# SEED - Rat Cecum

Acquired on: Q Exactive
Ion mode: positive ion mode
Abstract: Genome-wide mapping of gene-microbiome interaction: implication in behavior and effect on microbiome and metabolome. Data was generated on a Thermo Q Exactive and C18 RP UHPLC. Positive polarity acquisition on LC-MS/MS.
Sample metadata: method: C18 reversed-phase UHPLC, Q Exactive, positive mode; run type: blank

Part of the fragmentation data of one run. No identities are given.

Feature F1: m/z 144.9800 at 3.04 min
strong (>30%): 121.9659
medium (5-30%): 62.9294 103.9555 144.9821

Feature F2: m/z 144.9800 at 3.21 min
strong (>30%): 121.9659
medium (5-30%): 62.9294 103.9554
weak (<5%): 144.9819

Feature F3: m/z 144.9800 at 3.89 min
strong (>30%): 121.9659
medium (5-30%): 62.9293 103.9553
weak (<5%): 144.9819

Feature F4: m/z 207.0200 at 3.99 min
strong (>30%): 115.9639
medium (5-30%): 133.9744 184.0006
weak (<5%): 165.9907

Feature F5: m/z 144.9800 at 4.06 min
strong (>30%): 121.9660
medium (5-30%): 62.9293 103.9554

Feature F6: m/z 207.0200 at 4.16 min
strong (>30%): 115.9639
medium (5-30%): 133.9746 184.0014
weak (<5%): 156.9905 165.9908

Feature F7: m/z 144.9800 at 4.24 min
strong (>30%): 121.9659
medium (5-30%): 62.9294 103.9554

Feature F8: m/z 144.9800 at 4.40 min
strong (>30%): 121.9659
medium (5-30%): 62.9294 103.9556
weak (<5%): 120.9647

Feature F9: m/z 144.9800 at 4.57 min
strong (>30%): 121.9659
medium (5-30%): 62.9294 103.9556 144.9822

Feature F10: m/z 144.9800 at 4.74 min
strong (>30%): 121.9659
medium (5-30%): 62.9293 103.9555
weak (<5%): 144.9821

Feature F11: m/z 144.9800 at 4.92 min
strong (>30%): 121.9660
medium (5-30%): 62.9294 103.9552 144.9816

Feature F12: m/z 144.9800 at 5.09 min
strong (>30%): 121.9659
medium (5-30%): 62.9293 103.9556

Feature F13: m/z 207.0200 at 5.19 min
strong (>30%): 115.9639
medium (5-30%): 133.9741 165.9914 184.0019
weak (<5%): 116.9717

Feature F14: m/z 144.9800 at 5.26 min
strong (>30%): 121.9659
medium (5-30%): 62.9294 103.9555

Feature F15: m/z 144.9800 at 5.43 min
strong (>30%): 121.9660
medium (5-30%): 62.9294 103.9553

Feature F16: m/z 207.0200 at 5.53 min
strong (>30%): 115.9639
medium (5-30%): 133.9744 165.9904 184.0015
weak (<5%): 156.9911

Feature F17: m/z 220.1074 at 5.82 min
strong (>30%): 138.9587 156.9692
medium (5-30%): 72.9373 87.9768 90.9475 113.9634 115.9428 131.9740 133.9531 161.1071 174.9797 178.0969 178.1329 220.1082

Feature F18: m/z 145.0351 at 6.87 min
strong (>30%): 122.0191
medium (5-30%): 84.9597 97.0075 121.9661

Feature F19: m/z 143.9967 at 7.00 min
strong (>30%): 84.9597 120.0235 122.0191
medium (5-30%): 97.0075 102.9701 121.9661
weak (<5%): 83.9297 102.9482 120.9807

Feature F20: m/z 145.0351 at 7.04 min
strong (>30%): 122.0191
medium (5-30%): 84.9597 97.0077 121.9661
weak (<5%): 104.0086 126.9552

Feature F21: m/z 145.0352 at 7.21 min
strong (>30%): 122.0191
medium (5-30%): 84.9597 97.0075 121.9658

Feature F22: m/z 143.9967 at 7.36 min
strong (>30%): 84.9597 120.0235 122.0192
medium (5-30%): 97.0076 102.9703 121.9661
weak (<5%): 102.9485

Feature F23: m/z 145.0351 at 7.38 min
strong (>30%): 122.0191
medium (5-30%): 84.9598 97.0074 121.9659

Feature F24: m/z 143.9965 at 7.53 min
strong (>30%): 84.9597 120.0234 122.0190
medium (5-30%): 97.0073 102.9700 121.9663
weak (<5%): 78.9973 120.9810

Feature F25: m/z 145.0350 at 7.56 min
strong (>30%): 122.0190
medium (5-30%): 84.9596 97.0075 121.9660

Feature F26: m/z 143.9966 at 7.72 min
strong (>30%): 84.9596 120.0233 122.0190
medium (5-30%): 97.0076 102.9699 121.9660
weak (<5%): 102.0130 120.9807

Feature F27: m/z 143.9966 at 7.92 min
strong (>30%): 84.9596 120.0234 122.0191
medium (5-30%): 97.0074 102.9701 121.9659

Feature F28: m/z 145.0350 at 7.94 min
strong (>30%): 122.0191
medium (5-30%): 84.9596 97.0075 121.9657

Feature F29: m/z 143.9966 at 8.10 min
strong (>30%): 84.9597 120.0234 122.0190
medium (5-30%): 97.0074 102.9701 121.9659
weak (<5%): 102.0127

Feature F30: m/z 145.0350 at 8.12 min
strong (>30%): 122.0189
medium (5-30%): 84.9596 97.0076 121.9658

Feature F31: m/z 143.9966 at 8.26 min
strong (>30%): 84.9597 120.0234 122.0191
medium (5-30%): 78.9975 97.0075 102.9701 120.9810 121.9664

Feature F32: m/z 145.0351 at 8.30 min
strong (>30%): 122.0191
medium (5-30%): 84.9598 97.0076 104.0086 121.9660

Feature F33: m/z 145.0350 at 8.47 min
strong (>30%): 122.0190
medium (5-30%): 84.9597 97.0076 121.9660

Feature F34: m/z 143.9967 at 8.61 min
strong (>30%): 84.9597 120.0234 122.0190
medium (5-30%): 97.0075 102.0128 102.9700 121.9659
weak (<5%): 120.9806

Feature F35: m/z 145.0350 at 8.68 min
strong (>30%): 122.0191
medium (5-30%): 84.9597 97.0074 121.9660

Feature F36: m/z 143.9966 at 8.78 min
strong (>30%): 84.9596 120.0234 122.0190
medium (5-30%): 78.9971 97.0075 102.0129 102.9701 121.9658

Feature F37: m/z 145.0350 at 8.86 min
strong (>30%): 122.0190
medium (5-30%): 84.9596 97.0075 121.9659
weak (<5%): 78.9970

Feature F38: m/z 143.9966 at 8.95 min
strong (>30%): 84.9597 120.0234 122.0191
medium (5-30%): 97.0075 102.9702 121.9659
weak (<5%): 78.9972

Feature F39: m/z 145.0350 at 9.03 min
strong (>30%): 122.0190
medium (5-30%): 84.9596 97.0074 121.9657

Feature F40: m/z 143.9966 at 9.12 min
strong (>30%): 84.9597 120.0234 122.0191
medium (5-30%): 97.0075 102.9700 121.9658
weak (<5%): 102.0127 120.9809

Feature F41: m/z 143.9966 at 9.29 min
strong (>30%): 84.9597 120.0234 122.0190
medium (5-30%): 78.9971 97.0075 102.9702 121.9661
weak (<5%): 102.0131 120.9807

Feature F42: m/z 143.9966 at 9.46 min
strong (>30%): 84.9596 120.0234 122.0190
medium (5-30%): 97.0074 102.9701 121.9663
weak (<5%): 102.0127

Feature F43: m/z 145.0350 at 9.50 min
strong (>30%): 122.0190
medium (5-30%): 84.9596 97.0075 121.9660

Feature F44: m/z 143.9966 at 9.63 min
strong (>30%): 84.9597 120.0234 122.0191
medium (5-30%): 97.0075 102.9701 121.9658
weak (<5%): 78.9969 102.0129 120.9805

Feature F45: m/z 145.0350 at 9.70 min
strong (>30%): 122.0190
medium (5-30%): 84.9597 97.0075 121.9657

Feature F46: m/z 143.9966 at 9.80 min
strong (>30%): 84.9597 120.0235 122.0190
medium (5-30%): 62.9293 78.9972 97.0075 102.0129 102.9700 121.9660

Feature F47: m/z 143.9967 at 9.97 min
strong (>30%): 84.9597 120.0234 121.9659 122.0190
medium (5-30%): 62.9293 78.9972 79.0180 97.0074 102.0129 102.9701 103.9554

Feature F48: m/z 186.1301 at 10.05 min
strong (>30%): 186.1277
medium (5-30%): 64.9832 77.1026 84.9598 88.0216 159.9341 163.1155

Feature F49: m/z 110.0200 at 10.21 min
strong (>30%): 87.0040
medium (5-30%): 77.9988 96.0092

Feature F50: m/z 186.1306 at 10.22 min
strong (>30%): 61.0108 79.0212 88.0216 93.0365 122.9644 163.1147 186.1276
medium (5-30%): 75.0263 95.0157 107.0523 120.9648 121.9667 145.1040 163.9875

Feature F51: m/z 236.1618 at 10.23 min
strong (>30%): 236.1616
medium (5-30%): 59.9593 90.9770 231.2027

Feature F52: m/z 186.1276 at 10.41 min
strong (>30%): 88.0212 122.9643 186.1272
medium (5-30%): 71.9440 83.0854 109.0065 154.9555 163.9876

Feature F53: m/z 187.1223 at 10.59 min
strong (>30%): 187.1223
medium (5-30%): 88.0214 122.9642
weak (<5%): 83.0854 123.9641

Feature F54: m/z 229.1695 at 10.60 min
strong (>30%): 229.1698
weak (<5%): 127.0832

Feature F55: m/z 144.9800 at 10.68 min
strong (>30%): 121.9660
medium (5-30%): 62.9294 103.9554
weak (<5%): 144.9820

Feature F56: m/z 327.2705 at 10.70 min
strong (>30%): 95.0158 327.2702
medium (5-30%): 77.0055 117.0364
weak (<5%): 66.9408 78.9311

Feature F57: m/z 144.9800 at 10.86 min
strong (>30%): 121.9659
medium (5-30%): 62.9294 103.9553
weak (<5%): 144.9821

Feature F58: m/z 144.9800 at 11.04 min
strong (>30%): 121.9659
medium (5-30%): 62.9293 103.9554
weak (<5%): 144.9814

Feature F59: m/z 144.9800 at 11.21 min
strong (>30%): 121.9660
medium (5-30%): 62.9294 103.9553
weak (<5%): 144.9821

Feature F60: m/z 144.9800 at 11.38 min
strong (>30%): 121.9660
medium (5-30%): 62.9294 103.9555
weak (<5%): 144.9822

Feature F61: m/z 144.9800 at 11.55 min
strong (>30%): 121.9660
medium (5-30%): 62.9294 103.9554
weak (<5%): 144.9823

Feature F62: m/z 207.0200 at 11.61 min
strong (>30%): 115.9639
medium (5-30%): 133.9747 165.9906 184.0017
weak (<5%): 156.9904

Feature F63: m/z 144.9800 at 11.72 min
strong (>30%): 121.9660
medium (5-30%): 62.9294 103.9553

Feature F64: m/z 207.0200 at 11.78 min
strong (>30%): 115.9640
medium (5-30%): 133.9745 184.0014
weak (<5%): 165.9907

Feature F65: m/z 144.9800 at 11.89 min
strong (>30%): 121.9660
medium (5-30%): 62.9293 103.9555

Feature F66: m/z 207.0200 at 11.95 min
strong (>30%): 115.9639 133.9742
medium (5-30%): 165.9914 184.0009
weak (<5%): 74.9378 93.8707 116.9716 122.9212
